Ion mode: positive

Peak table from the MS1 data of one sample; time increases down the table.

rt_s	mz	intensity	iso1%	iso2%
1057	304.961	2.3e1	-	-
1057	518.414	1.6e1	-	-
1057	735.733	1.5e1	-	-
1057	441.280	5.0e1	-	-
1057	658.580	4.4e1	-	-
1057	338.331	3.0e1	-	-
1057	706.679	2.5e1	-	-
1058	1021.571	5.4e1	-	-
1058	589.506	3.2e1	-	-
1058	961.515	2.8e1	-	-
1058	457.288	1.9e1	-	-
1058	592.783	1.8e1	-	-
1058	401.918	4.4e1	-	-
1058	588.505	4.1e1	-	-
1058	607.567	3.8e1	-	-
1059	1074.663	4.9e1	-	-
1059	536.492	3.5e1	-	-
1059	563.481	3.0e1	-	-
1059	689.484	1.5e1	-	-
1059	620.563	6.5e1	-	-
1059	802.722	5.7e1	-	-
1059	1006.673	4.1e1	-	-
1059	1149.708	3.6e1	-	-
1059	530.799	2.8e1	-	-
1059	635.840	2.5e1	-	-
1059	823.465	2.1e1	-	-
1059	525.478	1.9e1	-	-
1059	1385.580	1.5e1	-	-
1060	537.876	5.6e1	-	-
1060	809.795	5.1e1	-	-
1060	1222.646	3.1e1	-	-
1060	594.545	6.1e1	-	-
1060	676.627	4.9e1	-	-
1060	672.580	3.9e1	-	-
1060	687.603	2.0e1	-	-
1060	1180.642	1.4e1	-	-
1061	877.787	5.8e1	-	-
1061	605.862	5.7e1	-	-
1061	802.735	5.6e1	-	-
1061	938.692	5.2e1	-	-
1061	1314.653	3.8e1	-	-
1061	616.536	3.8e1	-	-
1061	623.596	3.3e1	-	-
1061	670.580	3.3e1	-	-
1061	535.456	2.8e1	-	-
1061	703.824	2.5e1	-	-
1061	518.430	1.8e1	-	-
1061	1178.668	5.8e1	-	-
1061	537.887	5.1e1	-	-
1061	945.761	5.0e1	-	-
1061	609.417	4.5e1	-	-
1061	577.505	4.0e1	-	-
1061	609.579	3.1e1	-	-
1061	712.838	1.6e1	-	-
1062	1221.624	3.5e1	-	-
1062	628.538	3.1e1	-	-
1062	612.580	2.8e1	-	-
1062	601.499	2.6e1	-	-
1062	1285.646	2.5e1	-	-
1062	659.578	1.7e1	-	-
1062	673.832	6.5e1	-	-
1062	621.409	5.9e1	-	-
1062	564.519	5.0e1	-	-
1062	647.577	4.3e1	-	-
1062	579.520	4.2e1	-	-
1062	1022.555	3.2e1	-	-
1062	565.520	3.1e1	-	-
1062	796.709	2.2e1	-	-
1062	808.753	1.7e1	-	-
1062	1008.711	1.6e1	-	-
1063	674.596	4.3e1	-	-
1063	1081.730	3.3e1	-	-
1063	663.615	2.7e1	-	-
1063	1249.607	2.1e1	-	-
1063	673.844	6.3e1	-	-
1063	604.533	6.0e1	-	-
1063	536.484	4.3e1	-	-
1063	1382.631	3.3e1	-	-
1063	615.500	2.7e1	-	-
1063	561.474	2.5e1	-	-
1063	653.638	2.5e1	-	-
1063	512.481	2.4e1	-	-
1063	1422.716	1.8e1	-	-
1064	596.582	6.0e1	-	-
1064	1246.655	5.2e1	-	-
1064	534.461	3.9e1	-	-
1064	797.472	3.0e1	-	-
1064	628.520	2.7e1	-	-
1064	482.442	1.7e1	-	-
1064	644.557	4.7e1	-	-
1064	326.864	2.3e1	-	-
1064	215.125	2.2e1	-	-
1064	584.582	2.1e1	-	-
1064	907.755	1.8e1	-	-
1065	550.501	5.5e1	-	-
1065	538.496	5.3e1	-	-
1065	821.484	4.5e1	-	-
1065	631.550	3.6e1	-	-
1065	583.565	3.2e1	-	-
1065	1383.633	1.0e1	-	-
